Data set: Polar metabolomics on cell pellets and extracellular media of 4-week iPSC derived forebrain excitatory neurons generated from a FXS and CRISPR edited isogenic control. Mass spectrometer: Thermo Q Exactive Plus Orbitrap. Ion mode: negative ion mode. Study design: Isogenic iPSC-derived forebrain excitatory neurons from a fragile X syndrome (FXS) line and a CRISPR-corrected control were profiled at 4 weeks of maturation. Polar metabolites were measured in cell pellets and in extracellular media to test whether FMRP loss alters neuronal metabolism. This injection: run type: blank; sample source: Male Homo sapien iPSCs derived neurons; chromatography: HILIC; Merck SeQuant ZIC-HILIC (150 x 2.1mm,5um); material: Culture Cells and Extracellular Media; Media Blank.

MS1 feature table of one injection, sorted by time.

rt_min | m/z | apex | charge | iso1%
2.67 | 215.076 | 2.0e5 | - | -
2.67 | 255.064 | 1.5e5 | - | -
2.67 | 371.060 | 1.9e5 | 1 | 19
2.69 | 131.043 | 7.4e5 | - | -
2.69 | 269.116 | 6.5e5 | - | -
2.69 | 175.098 | 3.7e5 | - | -
2.69 | 265.121 | 3.6e5 | - | -
2.69 | 145.059 | 3.4e5 | - | -
2.69 | 214.092 | 3.2e5 | - | -
2.69 | 121.014 | 2.5e5 | - | -
2.69 | 84.044 | 2.5e5 | - | -
2.69 | 229.109 | 2.5e5 | - | -
2.69 | 185.070 | 2.5e5 | - | -
2.69 | 223.083 | 2.3e5 | - | -
2.69 | 145.039 | 2.3e5 | - | -
2.69 | 266.080 | 2.3e5 | - | -
2.69 | 304.132 | 1.9e5 | 1 | 13
2.69 | 272.127 | 1.8e5 | - | -
2.69 | 258.063 | 1.7e5 | - | -
2.69 | 234.078 | 1.6e5 | - | -
2.72 | 247.084 | 1.3e5 | - | -
2.74 | 147.038 | 2.5e5 | - | -
2.74 | 281.249 | 2.2e5 | - | -
2.76 | 230.105 | 1.1e6 | - | -
2.76 | 132.039 | 1.1e6 | - | -
2.76 | 149.035 | 9.9e5 | - | -
2.76 | 227.105 | 8.9e5 | - | -
2.76 | 189.041 | 8.1e5 | - | -
2.76 | 215.093 | 7.6e5 | - | -
2.76 | 106.048 | 7.4e5 | - | -
2.76 | 219.088 | 7.0e5 | - | -
2.76 | 282.111 | 6.0e5 | - | -
2.76 | 231.100 | 5.7e5 | - | -
2.76 | 215.105 | 5.5e5 | - | -
2.76 | 149.071 | 5.4e5 | - | -
2.76 | 239.069 | 5.2e5 | - | -
2.76 | 216.052 | 5.1e5 | - | -
2.76 | 294.111 | 4.6e5 | 1 | 6
2.76 | 244.120 | 4.2e5 | - | -
2.76 | 256.120 | 4.1e5 | - | -
2.76 | 181.072 | 4.1e5 | - | -
2.76 | 185.057 | 4.0e5 | - | -
2.76 | 124.039 | 3.9e5 | - | -
2.76 | 283.131 | 3.9e5 | - | -
2.76 | 160.087 | 3.8e5 | - | -
2.76 | 188.046 | 3.8e5 | - | -
2.76 | 219.052 | 3.5e5 | - | -
2.76 | 202.062 | 3.1e5 | - | -
2.76 | 233.104 | 3.0e5 | - | -
2.76 | 205.109 | 2.9e5 | - | -
2.76 | 166.025 | 2.8e5 | - | -
2.76 | 286.106 | 2.7e5 | - | -
2.76 | 299.126 | 2.6e5 | - | -
2.76 | 209.058 | 2.6e5 | - | -
2.76 | 211.062 | 2.5e5 | - | -
2.76 | 292.096 | 2.5e5 | 1 | 11
2.76 | 310.142 | 2.4e5 | - | -
2.76 | 150.049 | 2.3e5 | - | -
2.76 | 298.106 | 2.3e5 | - | -
2.76 | 310.106 | 2.3e5 | - | -
2.76 | 225.078 | 2.2e5 | - | -
2.76 | 259.131 | 2.0e5 | - | -
2.76 | 296.090 | 1.9e5 | - | -
2.76 | 245.068 | 1.9e5 | - | -
2.76 | 221.058 | 1.9e5 | - | -
2.76 | 293.091 | 1.8e5 | - | -
2.79 | 161.054 | 2.6e5 | - | -
2.79 | 91.021 | 2.0e5 | - | -
2.79 | 240.108 | 1.7e5 | - | -
2.79 | 258.119 | 1.3e5 | - | -
2.81 | 101.023 | 2.9e5 | - | -
2.81 | 205.159 | 2.1e5 | - | -
2.81 | 115.039 | 2.0e5 | - | -
2.84 | 97.003 | 1.2e6 | - | -
2.84 | 110.024 | 1.2e6 | - | -
2.84 | 84.027 | 9.9e5 | - | -
2.84 | 80.000 | 8.4e5 | - | -
2.84 | 116.034 | 6.9e5 | - | -
2.84 | 189.089 | 6.1e5 | - | -
2.84 | 134.054 | 5.5e5 | - | -
2.84 | 125.071 | 5.3e5 | - | -
2.84 | 93.019 | 4.2e5 | - | -
2.84 | 121.998 | 4.2e5 | - | -
2.84 | 126.066 | 3.3e5 | - | -
2.84 | 107.031 | 3.2e5 | - | -
2.84 | 85.028 | 3.1e5 | - | -
2.84 | 107.011 | 3.1e5 | - | -
2.84 | 80.024 | 3.0e5 | - | -
2.84 | 154.040 | 2.6e5 | - | -
2.84 | 103.016 | 2.5e5 | - | -
2.86 | 153.066 | 5.1e5 | - | -
2.86 | 209.068 | 2.5e5 | - | -
2.86 | 84.044 | 2.3e5 | - | -
2.86 | 221.058 | 1.6e5 | - | -
2.86 | 244.103 | 1.6e5 | - | -
2.88 | 106.048 | 7.0e5 | - | -
2.88 | 106.004 | 2.8e5 | - | -
2.88 | 142.061 | 2.7e5 | - | -
2.88 | 178.025 | 2.5e5 | - | -
2.88 | 162.054 | 2.5e5 | - | -
2.88 | 178.098 | 1.8e5 | - | -
2.88 | 275.090 | 1.5e5 | - | -
2.91 | 229.120 | 2.2e5 | - | -
2.91 | 287.090 | 1.5e5 | - | -
2.91 | 261.089 | 1.4e5 | - | -
2.91 | 237.099 | 1.3e5 | - | -
2.93 | 195.052 | 3.0e5 | - | -
2.93 | 235.083 | 2.5e5 | - | -
2.93 | 223.083 | 2.3e5 | - | -
2.93 | 231.052 | 1.4e5 | - | -
2.95 | 115.029 | 1.1e6 | - | -
2.95 | 172.051 | 9.7e5 | - | -
2.95 | 201.089 | 8.7e5 | - | -
2.95 | 147.055 | 8.6e5 | - | -
2.95 | 215.057 | 4.7e5 | - | -
2.95 | 203.068 | 3.8e5 | - | -
2.95 | 202.109 | 3.3e5 | - | -
2.95 | 233.068 | 3.1e5 | - | -
2.95 | 219.052 | 2.9e5 | - | -
2.95 | 173.057 | 2.8e5 | - | -
2.95 | 165.030 | 2.7e5 | - | -
2.95 | 204.077 | 2.6e5 | - | -
2.95 | 244.095 | 2.1e5 | - | -
2.95 | 224.069 | 2.0e5 | - | -
2.98 | 203.057 | 1.1e6 | - | -
2.98 | 187.073 | 9.6e5 | - | -
2.98 | 232.084 | 9.2e5 | - | -
2.98 | 253.084 | 8.8e5 | - | -
2.98 | 141.020 | 8.7e5 | - | -
2.98 | 158.054 | 8.5e5 | - | -
2.98 | 181.051 | 7.6e5 | - | -
2.98 | 206.068 | 6.2e5 | - | -
2.98 | 266.116 | 5.9e5 | - | -
2.98 | 278.116 | 5.7e5 | - | -
2.98 | 271.095 | 5.6e5 | - | -
2.98 | 186.067 | 5.5e5 | - | -
2.98 | 270.111 | 5.0e5 | - | -
2.98 | 194.056 | 5.0e5 | - | -
2.98 | 176.065 | 4.8e5 | - | -
2.98 | 254.105 | 4.8e5 | - | -
2.98 | 238.073 | 4.4e5 | - | -
2.98 | 222.099 | 4.1e5 | - | -
2.98 | 256.095 | 3.7e5 | - | -
2.98 | 245.079 | 3.7e5 | - | -
2.98 | 188.065 | 3.6e5 | - | -
2.98 | 271.132 | 3.4e5 | - | -
2.98 | 133.999 | 3.2e5 | - | -
2.98 | 165.066 | 3.2e5 | - | -
2.98 | 147.038 | 3.1e5 | - | -
2.98 | 297.111 | 2.8e5 | - | -
2.98 | 284.090 | 2.6e5 | - | -
2.98 | 148.087 | 2.6e5 | - | -
2.98 | 323.138 | 2.4e5 | - | -
2.98 | 265.096 | 2.3e5 | - | -
2.98 | 306.111 | 2.2e5 | - | -
2.98 | 233.079 | 2.2e5 | - | -
2.98 | 325.117 | 2.1e5 | - | -
2.98 | 267.111 | 2.0e5 | - | -
2.98 | 256.103 | 2.0e5 | - | -
2.98 | 320.127 | 1.9e5 | - | -
2.98 | 227.057 | 1.9e5 | - | -
2.98 | 147.043 | 1.8e5 | - | -
3.03 | 126.066 | 2.8e5 | - | -
3.03 | 243.064 | 1.9e5 | - | -
3.03 | 236.069 | 1.5e5 | - | -
3.03 | 275.126 | 1.3e5 | - | -
3.05 | 106.036 | 5.3e5 | - | -
3.05 | 99.055 | 4.4e5 | - | -
3.05 | 80.024 | 3.5e5 | - | -
3.05 | 83.032 | 2.7e5 | - | -
3.05 | 147.075 | 2.5e5 | - | -
3.05 | 205.092 | 2.1e5 | - | -
3.05 | 314.137 | 1.4e5 | - | -
3.07 | 105.032 | 3.3e5 | - | -
3.07 | 101.034 | 1.8e5 | - | -
3.10 | 124.059 | 4.8e5 | - | -
3.10 | 155.045 | 4.8e5 | - | -
3.10 | 375.031 | 4.0e5 | - | -
3.10 | 125.054 | 3.3e5 | - | -
3.10 | 88.039 | 3.3e5 | - | -
3.10 | 131.009 | 3.0e5 | - | -
3.12 | 120.043 | 4.2e5 | - | -
3.12 | 205.159 | 2.6e5 | - | -
3.17 | 106.004 | 4.2e5 | - | -
3.17 | 112.984 | 3.6e5 | - | -
3.17 | 176.020 | 3.6e5 | - | -
3.17 | 154.025 | 2.9e5 | - | -
3.17 | 270.100 | 2.2e5 | - | -
3.17 | 102.008 | 2.1e5 | - | -
3.17 | 91.012 | 2.1e5 | - | -
3.19 | 135.011 | 5.8e5 | - | -
3.19 | 106.044 | 4.9e5 | - | -
3.19 | 121.998 | 3.1e5 | - | -
3.19 | 178.081 | 2.8e5 | - | -
3.19 | 133.999 | 2.4e5 | - | -
3.19 | 169.061 | 2.0e5 | - | -
3.22 | 126.935 | 9.9e5 | - | -
3.22 | 214.092 | 2.7e5 | - | -
3.22 | 148.087 | 2.1e5 | - | -
3.22 | 101.023 | 2.0e5 | - | -
3.22 | 275.090 | 1.7e5 | - | -
3.22 | 245.104 | 1.4e5 | - | -
3.24 | 128.932 | 6.5e5 | - | -
3.24 | 211.081 | 2.8e5 | - | -
3.24 | 135.044 | 2.2e5 | - | -
3.24 | 295.095 | 1.4e5 | - | -
3.26 | 76.969 | 2.8e5 | - | -
3.29 | 244.103 | 1.6e5 | - | -
3.29 | 324.122 | 1.5e5 | - | -
3.33 | 142.050 | 3.3e5 | - | -
3.36 | 229.084 | 1.0e6 | - | -
3.36 | 240.089 | 8.2e5 | 1 | 4
3.36 | 257.116 | 7.0e5 | - | -
3.36 | 267.100 | 6.2e5 | - | -
3.36 | 244.084 | 5.7e5 | 1 | 5
3.36 | 106.043 | 5.6e5 | - | -
3.36 | 234.099 | 4.7e5 | - | -
3.36 | 231.089 | 4.5e5 | - | -
3.36 | 134.059 | 4.4e5 | - | -
3.36 | 163.069 | 3.9e5 | - | -
3.36 | 163.025 | 3.7e5 | - | -
3.36 | 147.043 | 3.6e5 | - | -
3.36 | 154.025 | 3.4e5 | - | -
3.36 | 185.057 | 3.2e5 | - | -
3.36 | 147.075 | 2.9e5 | - | -
3.36 | 228.052 | 2.9e5 | - | -
3.36 | 195.052 | 2.8e5 | - | -
3.36 | 290.116 | 2.5e5 | - | -
3.36 | 292.096 | 2.3e5 | - | -
3.36 | 312.122 | 2.1e5 | - | -
3.36 | 236.079 | 2.1e5 | - | -
3.36 | 215.076 | 1.9e5 | - | -
3.36 | 277.096 | 1.7e5 | - | -
3.38 | 168.041 | 5.4e5 | - | -
3.38 | 187.098 | 5.1e5 | - | -
3.38 | 106.036 | 5.1e5 | - | -
3.38 | 268.096 | 5.0e5 | - | -
3.38 | 192.088 | 4.8e5 | - | -
3.38 | 139.014 | 4.7e5 | - | -
3.38 | 199.098 | 4.4e5 | - | -
3.38 | 221.104 | 4.3e5 | - | -
3.38 | 148.014 | 4.3e5 | - | -
3.38 | 109.998 | 4.1e5 | - | -
3.38 | 198.042 | 4.1e5 | - | -
3.38 | 145.059 | 3.9e5 | - | -
3.38 | 173.065 | 3.5e5 | - | -
3.38 | 207.052 | 3.4e5 | - | -
3.38 | 112.998 | 3.4e5 | - | -
3.38 | 190.081 | 3.4e5 | - | -
3.38 | 192.041 | 3.2e5 | - | -
3.38 | 151.025 | 2.9e5 | - | -
3.38 | 165.066 | 2.8e5 | - | -
3.38 | 166.025 | 2.7e5 | - | -
3.38 | 203.076 | 2.7e5 | - | -
3.38 | 129.030 | 2.7e5 | - | -
3.38 | 203.068 | 2.7e5 | - | -
3.38 | 197.046 | 2.7e5 | - | -
3.38 | 85.028 | 2.4e5 | - | -
3.38 | 142.061 | 2.4e5 | - | -
3.38 | 178.025 | 2.3e5 | - | -
3.38 | 202.081 | 2.2e5 | - | -
3.38 | 248.115 | 2.2e5 | - | -
3.38 | 209.058 | 2.1e5 | - | -
3.38 | 192.052 | 2.1e5 | - | -
3.38 | 208.072 | 2.0e5 | - | -
3.38 | 307.107 | 1.7e5 | - | -
3.38 | 347.138 | 1.5e5 | - | -
3.38 | 284.116 | 1.4e5 | - | -
3.41 | 227.068 | 5.7e5 | - | -
3.41 | 93.027 | 4.9e5 | - | -
3.41 | 265.085 | 3.5e5 | - | -
3.41 | 238.110 | 2.8e5 | - | -
3.41 | 228.100 | 2.6e5 | - | -
3.41 | 305.127 | 2.3e5 | - | -
3.41 | 242.080 | 2.0e5 | - | -
3.41 | 229.120 | 1.8e5 | - | -
3.41 | 300.122 | 1.8e5 | - | -
3.41 | 317.127 | 1.6e5 | 1 | 16
3.43 | 161.035 | 2.1e5 | - | -
3.45 | 171.138 | 3.1e5 | - | -
3.45 | 83.043 | 2.0e5 | - | -
3.45 | 268.121 | 1.3e5 | - | -
3.48 | 107.031 | 2.1e5 | - | -
3.48 | 295.131 | 1.7e5 | - | -
3.48 | 273.075 | 1.5e5 | - | -
3.50 | 126.066 | 2.5e5 | - | -
3.50 | 174.086 | 2.5e5 | - | -
3.50 | 171.102 | 1.7e5 | - | -
3.52 | 84.044 | 3.0e5 | - | -
3.52 | 156.041 | 2.6e5 | - | -
3.52 | 147.075 | 2.4e5 | - | -
3.52 | 151.025 | 2.4e5 | - | -
3.52 | 143.045 | 2.3e5 | - | -
3.52 | 108.027 | 2.2e5 | - | -
3.52 | 91.021 | 1.6e5 | - | -
3.52 | 231.064 | 1.5e5 | - | -
3.52 | 231.108 | 1.3e5 | - | -
3.55 | 156.031 | 3.7e5 | - | -
3.55 | 133.014 | 3.7e5 | - | -
3.55 | 85.039 | 3.6e5 | - | -
3.55 | 101.034 | 2.9e5 | - | -
3.55 | 129.030 | 2.5e5 | - | -
3.55 | 73.028 | 2.4e5 | - | -
3.55 | 101.023 | 2.2e5 | - | -
3.55 | 243.064 | 2.2e5 | - | -
3.55 | 153.041 | 2.0e5 | - | -
3.55 | 143.082 | 2.0e5 | - | -
3.55 | 133.999 | 1.9e5 | - | -
3.60 | 206.057 | 2.3e5 | - | -
3.60 | 178.081 | 2.2e5 | - | -
3.60 | 242.087 | 1.9e5 | - | -
3.60 | 303.111 | 1.6e5 | - | -
3.60 | 221.058 | 1.4e5 | - | -
3.60 | 281.079 | 1.4e5 | - | -
3.62 | 106.036 | 3.9e5 | - | -
3.62 | 209.067 | 2.6e5 | - | -
3.62 | 144.043 | 2.3e5 | - | -
3.62 | 199.170 | 2.2e5 | - | -
3.62 | 209.058 | 1.9e5 | - | -
3.62 | 135.970 | 1.7e5 | - | -
3.64 | 162.041 | 2.1e5 | - | -
3.64 | 219.052 | 1.9e5 | - | -
3.64 | 77.013 | 1.6e5 | - | -
3.64 | 91.012 | 1.6e5 | - | -
3.64 | 298.142 | 1.4e5 | - | -
3.67 | 72.992 | 3.8e5 | - | -
3.67 | 83.032 | 3.8e5 | - | -
3.67 | 108.027 | 1.8e5 | - | -
3.67 | 129.032 | 1.8e5 | - | -
3.67 | 122.043 | 1.8e5 | - | -
3.69 | 197.046 | 1.8e5 | - | -
3.71 | 150.055 | 1.1e6 | - | -
3.71 | 133.991 | 2.4e5 | - | -
3.71 | 85.028 | 2.3e5 | - | -
3.71 | 138.055 | 2.2e5 | - | -
3.74 | 91.021 | 1.9e5 | - | -
3.74 | 152.001 | 1.5e5 | - | -
3.76 | 345.126 | 5.8e5 | 1 | 21
3.76 | 166.050 | 3.1e5 | - | -
3.76 | 344.130 | 1.6e5 | - | -
3.76 | 143.070 | 1.4e5 | - | -
3.79 | 169.097 | 1.7e5 | - | -
3.79 | 135.970 | 1.4e5 | - | -
3.81 | 144.066 | 2.5e5 | - | -
3.81 | 224.104 | 1.8e5 | - | -
3.81 | 133.065 | 1.7e5 | - | -
3.81 | 171.102 | 1.4e5 | - | -
3.83 | 162.959 | 1.9e5 | - | -
3.83 | 116.927 | 1.8e5 | - | -
3.86 | 255.089 | 1.5e5 | - | -
3.88 | 121.027 | 4.0e5 | - | -
3.88 | 144.043 | 2.7e5 | - | -
3.88 | 132.029 | 2.6e5 | - | -
3.88 | 101.982 | 2.0e5 | - | -
3.88 | 185.057 | 1.9e5 | - | -
3.88 | 266.080 | 1.8e5 | - | -
3.88 | 235.083 | 1.6e5 | - | -
3.88 | 234.063 | 1.6e5 | - | -
3.88 | 251.069 | 1.6e5 | 1 | 7
3.88 | 247.095 | 1.5e5 | - | -
3.88 | 107.031 | 1.4e5 | - | -
3.88 | 205.092 | 1.4e5 | - | -
3.88 | 101.034 | 1.3e5 | - | -
3.91 | 136.990 | 4.3e5 | - | -
3.93 | 205.159 | 2.7e5 | - | -
3.93 | 91.021 | 1.8e5 | - | -
3.95 | 109.051 | 2.1e5 | - | -
3.95 | 133.065 | 1.6e5 | - | -
3.95 | 157.086 | 1.3e5 | - | -
3.98 | 122.054 | 2.5e5 | - | -
3.98 | 203.068 | 2.0e5 | - | -
3.98 | 178.025 | 2.0e5 | - | -
3.98 | 185.057 | 1.8e5 | - | -
3.98 | 178.081 | 1.8e5 | - | -
3.98 | 203.076 | 1.8e5 | - | -
3.98 | 146.024 | 1.6e5 | - | -
3.98 | 229.092 | 1.6e5 | - | -
3.98 | 243.089 | 1.6e5 | - | -
3.98 | 102.009 | 1.6e5 | - | -
3.98 | 169.061 | 1.5e5 | - | -
4.00 | 132.029 | 4.3e5 | - | -
4.02 | 156.041 | 2.5e5 | - | -
4.02 | 131.009 | 1.7e5 | - | -
4.05 | 162.041 | 2.9e5 | - | -
4.05 | 101.982 | 2.8e5 | - | -
4.05 | 137.058 | 2.4e5 | - | -
4.05 | 77.013 | 2.3e5 | - | -
4.05 | 142.061 | 2.3e5 | - | -
4.05 | 121.998 | 2.3e5 | - | -
4.05 | 133.014 | 1.9e5 | - | -
4.05 | 107.031 | 1.3e5 | - | -
4.07 | 115.039 | 2.3e5 | - | -
4.07 | 143.070 | 1.8e5 | - | -
4.07 | 82.048 | 1.4e5 | - | -
4.10 | 134.046 | 7.8e5 | - | -
4.10 | 128.932 | 2.3e5 | - | -
4.10 | 93.019 | 2.0e5 | - | -
4.10 | 108.027 | 1.8e5 | - | -
4.10 | 188.065 | 1.7e5 | - | -
4.12 | 214.092 | 2.1e5 | - | -
